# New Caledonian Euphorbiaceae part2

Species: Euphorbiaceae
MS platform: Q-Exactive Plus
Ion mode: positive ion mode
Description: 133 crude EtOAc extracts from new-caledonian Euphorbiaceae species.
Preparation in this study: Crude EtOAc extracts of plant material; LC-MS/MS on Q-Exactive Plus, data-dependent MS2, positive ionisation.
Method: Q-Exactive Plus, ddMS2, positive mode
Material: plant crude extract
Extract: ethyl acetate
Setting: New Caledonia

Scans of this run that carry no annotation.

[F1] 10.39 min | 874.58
459.2186:6 460.2220:16 461.2268:17 462.2334:9 463.2403:3 492.2507:3 493.2555:5 520.2429:6 521.2474:6 533.2556:35 534.2589:100 535.2620:96 536.2650:19 592.2690:7 593.2738:37 594.2785:79 595.2826:69 596.2855:16

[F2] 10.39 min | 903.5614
89.0604:20 239.1543:14 267.1495:25 456.1558:16 459.2198:63 460.2246:67 461.2312:26 492.2598:24 493.2657:15 505.2173:16 519.2411:82 520.2465:58 521.2580:19 531.2403:100 532.2449:60 533.2573:87 534.2618:49 537.2529:40 538.2581:19 547.2348:26 548.2314:20 549.2446:20 565.2448:43 566.2490:24 577.2454:18 581.2462:20 582.2470:25 591.2621:39 592.2691:99 593.2686:64 594.2447:25 597.2722:51 598.2775:25 610.2421:16 625.2670:53 626.2715:28

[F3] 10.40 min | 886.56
69.0706:5 459.2197:13 460.2250:12 461.2306:6 475.2122:23 476.2109:9 477.2285:9 501.2294:5 503.2422:6 519.2405:11 520.2411:6 521.2529:5 531.2399:12 532.2418:6 533.2562:100 534.2595:45 535.2445:20 547.2347:39 548.2378:24 549.2498:61 550.2538:12 575.2308:6 577.2380:5 579.2587:8 591.2631:8 593.2364:10 606.2849:22 607.2925:90 608.2758:61 609.2676:12

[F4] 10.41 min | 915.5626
69.0705:8 83.0861:4 97.1017:3 459.2167:6 475.2111:13 476.2190:9 477.2249:6 487.2520:3 503.2500:7 515.2439:3 521.2646:5 531.2391:35 532.2430:9 533.2571:8 535.2322:10 536.2417:5 548.2408:12 549.2501:100 550.2540:16 559.2344:5 577.2443:64 578.2474:11 581.2742:3 591.2604:25 592.2657:10 593.2753:4 607.2556:5 608.2628:25 609.2708:56 610.2739:11 637.2651:24 638.2675:4

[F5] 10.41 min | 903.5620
69.0706:12 253.1341:12 267.1490:21 456.1541:15 459.2177:65 460.2242:35 461.2340:14 492.2486:25 503.2476:17 505.2224:18 519.2402:86 520.2468:30 531.2401:93 532.2468:30 533.2564:81 534.2659:13 535.2316:12 537.2528:37 547.2333:21 549.2575:17 551.2290:12 560.2385:12 564.2346:12 565.2451:52 566.2457:13 580.2450:20 581.2402:24 582.2448:25 591.2620:51 592.2685:100 593.2464:42 596.2602:15 597.2714:56 610.2393:12 625.2653:51 626.2653:13

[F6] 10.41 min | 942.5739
69.0705:7 459.2174:74 460.2255:39 461.2289:10 475.2112:30 491.2421:9 492.2526:31 503.2478:13 505.2232:24 516.2498:8 519.2416:82 520.2467:27 531.2397:95 532.2462:27 533.2575:97 534.2653:16 535.2345:36 536.2387:7 547.2338:38 548.2316:8 549.2518:30 550.2527:8 560.2429:13 565.2393:8 575.2269:18 576.2326:9 577.2454:16 579.2214:34 580.2365:8 581.2405:9 591.2616:48 592.2684:100 593.2709:23 607.2559:21 608.2638:50 609.2606:10

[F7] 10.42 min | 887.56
69.0705:8 459.2167:10 460.2209:11 461.2276:7 475.2110:30 476.2145:20 477.2269:17 503.2431:9 515.2421:9 519.2368:10 520.2453:15 521.2478:9 531.2383:33 532.2439:13 533.2573:46 534.2599:69 535.2344:41 536.2473:17 547.2355:24 548.2388:38 549.2493:100 550.2536:42 551.2585:7 559.2321:10 575.2261:7 577.2466:13 579.2514:7 591.2576:19 592.2596:10 593.2422:11 594.2435:8 606.2757:7 607.2905:38 608.2798:80 609.2695:59 610.2710:8

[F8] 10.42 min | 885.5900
459.2183:12 460.2245:8 461.2329:5 475.2064:4 506.2661:3 519.2418:6 531.2416:4 532.2461:5 533.2551:100 534.2593:22 535.2770:15 546.2239:4 547.2336:31 548.2382:8 549.2501:15 560.2383:4 606.2840:25 607.2918:81 608.2832:20

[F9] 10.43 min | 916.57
69.0706:7 71.0861:3 459.2154:7 460.2222:5 475.2108:14 476.2184:16 477.2243:8 503.2500:9 504.2553:4 507.2406:4 519.2354:4 521.2631:6 531.2398:32 532.2430:19 533.2549:11 534.2587:4 535.2324:12 536.2386:6 548.2410:10 549.2501:100 550.2533:51 551.2577:4 559.2334:5 577.2448:57 578.2479:31 579.2557:5 581.2769:4 591.2604:24 592.2653:17 593.2735:6 607.2548:5 608.2632:22 609.2703:64 610.2750:30 637.2662:22 638.2690:14

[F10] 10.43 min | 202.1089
79.0297:5 93.0453:6 119.0610:3 120.0559:18 121.0643:4 134.0717:6 161.0823:100 162.0883:5 179.0929:5 202.1089:17

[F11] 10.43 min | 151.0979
63.8857:3 63.8894:3 67.0297:9 68.0331:4 68.0502:10 69.0453:10 81.0452:3 82.0656:5 83.0609:9 84.0561:7 93.0451:3 95.0610:3 97.0765:3 107.0609:3 109.0766:16 110.0717:48 111.0795:86 122.0714:3 123.0919:3 124.0871:17 134.0714:13 135.0919:3 151.0977:100

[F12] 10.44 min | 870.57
459.2180:18 460.2249:8 461.2327:3 492.2526:5 519.2391:10 520.2451:3 531.2404:7 532.2462:5 533.2554:100 577.2452:3 591.2601:4 592.2684:34 593.2763:57

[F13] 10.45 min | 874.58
459.2173:7 460.2212:17 461.2263:17 462.2328:9 463.2397:4 492.2491:3 493.2531:4 520.2415:6 521.2466:6 533.2545:35 534.2576:100 535.2608:97 536.2640:19 592.2676:7 593.2726:37 594.2771:80 595.2812:66 596.2845:15

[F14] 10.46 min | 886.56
63.8865:15 69.0704:5 83.0863:3 459.2194:12 460.2247:11 461.2340:10 475.2098:16 476.2137:6 477.2249:8 503.2444:4 519.2425:9 520.2432:5 521.2498:6 531.2412:14 532.2429:7 533.2559:100 534.2596:51 535.2710:17 536.2655:6 546.2283:4 547.2325:30 548.2405:21 549.2498:50 550.2562:7 559.2287:3 565.2438:4 575.2341:7 577.2403:3 579.2267:4 591.2611:9 593.2377:4 606.2857:18 607.2919:80 608.2877:57 609.2729:12

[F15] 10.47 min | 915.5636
69.0704:5 83.0861:4 459.2172:5 475.2120:12 476.2198:10 477.2240:6 503.2517:8 521.2490:5 531.2393:29 532.2411:8 533.2581:7 535.2344:10 536.2377:4 547.2313:6 548.2404:9 549.2501:100 550.2537:19 559.2339:4 577.2443:58 578.2466:13 581.2706:4 591.2602:22 592.2661:6 593.2689:3 607.2523:6 608.2632:23 609.2705:57 610.2731:9 637.2656:21 638.2684:3

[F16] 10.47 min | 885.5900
69.0704:3 459.2188:14 460.2238:8 461.2302:3 475.2131:3 503.2387:3 506.2645:3 519.2418:6 531.2411:5 532.2453:6 533.2551:100 534.2594:22 535.2733:13 547.2335:30 548.2388:7 549.2516:10 591.2552:3 606.2847:25 607.2922:79 608.2904:18

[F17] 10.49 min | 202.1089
68.0501:3 79.0296:5 93.0451:5 119.0605:3 120.0559:17 121.0640:5 134.0713:5 161.0823:100 162.0884:5 175.0979:4 179.0929:6 202.1089:17

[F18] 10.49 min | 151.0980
56.0502:3 59.0611:3 67.0298:9 68.0332:4 68.0501:9 69.0454:10 82.0657:4 83.0610:7 84.0562:6 95.0609:3 97.0766:3 107.0609:3 109.0766:14 110.0717:47 111.0795:83 122.0715:3 123.0917:3 124.0872:16 134.0714:12 135.0919:3 151.0978:100

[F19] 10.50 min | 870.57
459.2175:19 460.2244:9 461.2318:4 492.2518:4 519.2386:10 531.2387:8 532.2454:6 533.2547:100 577.2443:3 591.2595:5 592.2677:34 593.2756:56

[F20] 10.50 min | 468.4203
58.0294:12 60.0451:12 67.0549:20 69.0705:69 70.0657:10 72.0813:9 79.0546:10 81.0704:100 83.0860:9 84.0813:61 86.0603:7 93.0703:25 95.0860:63 96.0810:12 105.0701:12 107.0857:30 108.0811:10 109.1014:33 110.0966:10 119.0859:12 121.1014:20 122.0965:7 123.1170:18 126.0916:13 133.1013:11 135.1167:23 137.1320:10 147.1166:14 149.1326:14 150.1274:8 152.1433:21 161.1324:8 194.1541:7 220.2064:12 450.4089:7 468.4194:27

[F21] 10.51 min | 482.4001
55.0550:8 57.0706:7 63.9705:18 67.0550:11 69.0705:59 79.0548:11 80.0500:5 81.0705:100 83.0860:5 89.0601:5 91.0548:6 93.0704:28 94.0657:12 95.0860:41 96.0812:12 105.0702:10 107.0859:30 108.0812:15 109.1016:25 110.0604:10 119.0859:10 121.1014:24 122.0966:5 123.1173:8 124.0761:15 124.1122:5 133.1013:14 135.1168:13 137.1326:6 138.0917:18 147.1170:7 148.1122:8 149.1321:8 161.1330:5 439.8471:8 482.3990:22

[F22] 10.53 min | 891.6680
81.0703:4 93.0702:4 121.1015:4 239.1076:3 315.1929:58 316.1925:3 317.2088:46 318.2122:4 597.4500:29 598.4561:3 599.4656:24 609.4123:100 610.4127:7 611.4199:6 613.4435:4 614.4438:4 615.6845:3 662.2017:3 891.6657:55

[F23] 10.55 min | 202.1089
79.0295:5 93.0452:6 95.0608:3 120.0558:18 121.0641:5 134.0712:5 161.0822:100 162.0877:6 175.0978:4 179.0930:5 202.1085:18

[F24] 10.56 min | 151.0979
67.0297:7 68.0330:4 68.0501:10 69.0453:10 82.0655:4 83.0609:8 84.0561:7 95.0607:4 97.0764:4 109.0765:13 110.0716:51 111.0793:85 122.0713:4 123.0916:4 124.0870:16 134.0712:13 151.0976:100

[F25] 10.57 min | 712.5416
57.0705:9 71.0860:5 89.0602:4 137.0594:9 150.0674:18 151.0753:81 152.0831:5 164.0832:57 165.0909:100 176.0828:10 177.0907:8 189.0908:8 191.1065:28 197.0952:10 203.1065:36 204.1139:14 205.1221:21 209.0957:11 212.1196:17 217.1225:23 239.1422:4 240.1496:4 251.1422:15 262.1355:5 263.1431:16 265.1582:9 266.1661:12 269.1518:17 277.1593:8 279.1743:8 284.1766:20 317.2095:5 413.2108:13 416.3646:48 417.3668:4 428.3634:35

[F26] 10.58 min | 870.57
459.2170:20 460.2248:9 461.2326:4 492.2513:5 505.2186:3 519.2382:12 520.2423:3 531.2379:11 532.2449:6 533.2545:100 560.2411:3 577.2436:3 591.2579:6 592.2674:35 593.2753:60

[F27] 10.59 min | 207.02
95.0607:3 115.9642:100 116.9727:3 133.9747:20 137.0821:12 165.0771:3 165.1127:3

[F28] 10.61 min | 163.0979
54.0346:90 63.8882:5 72.9377:5 80.0373:4 81.0452:66 82.0529:4 95.0608:12 97.0764:5 112.9670:5 113.9640:18 121.0639:8 121.0763:5 122.0715:100 123.0791:7 131.9744:4 136.0869:51 140.0817:6 146.0714:6 163.0977:97

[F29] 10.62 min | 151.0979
67.0297:11 68.0330:5 68.0501:10 69.0453:10 82.0656:4 83.0608:8 84.0560:6 93.0453:3 95.0608:3 97.0764:4 107.0605:3 109.0765:15 110.0716:44 110.0833:6 111.0794:81 122.0716:3 123.0918:3 124.0871:17 134.0712:12 151.0977:100

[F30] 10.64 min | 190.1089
56.0501:5 66.0343:11 67.0297:33 68.0501:4 80.0500:37 81.0451:13 83.0608:5 95.0606:6 97.0765:4 107.0607:57 108.0559:26 108.0639:11 109.0761:12 110.0719:19 111.0791:12 119.0857:3 121.0762:4 122.0716:22 123.0667:4 124.0871:5 125.9806:4 132.0556:6 134.0712:3 135.1166:4 136.0867:5 147.0662:9 148.0868:88 149.0820:100 150.0902:38 150.1017:5 161.0819:4 162.1029:4 163.0981:21 167.0064:14 173.0824:22 190.1078:75
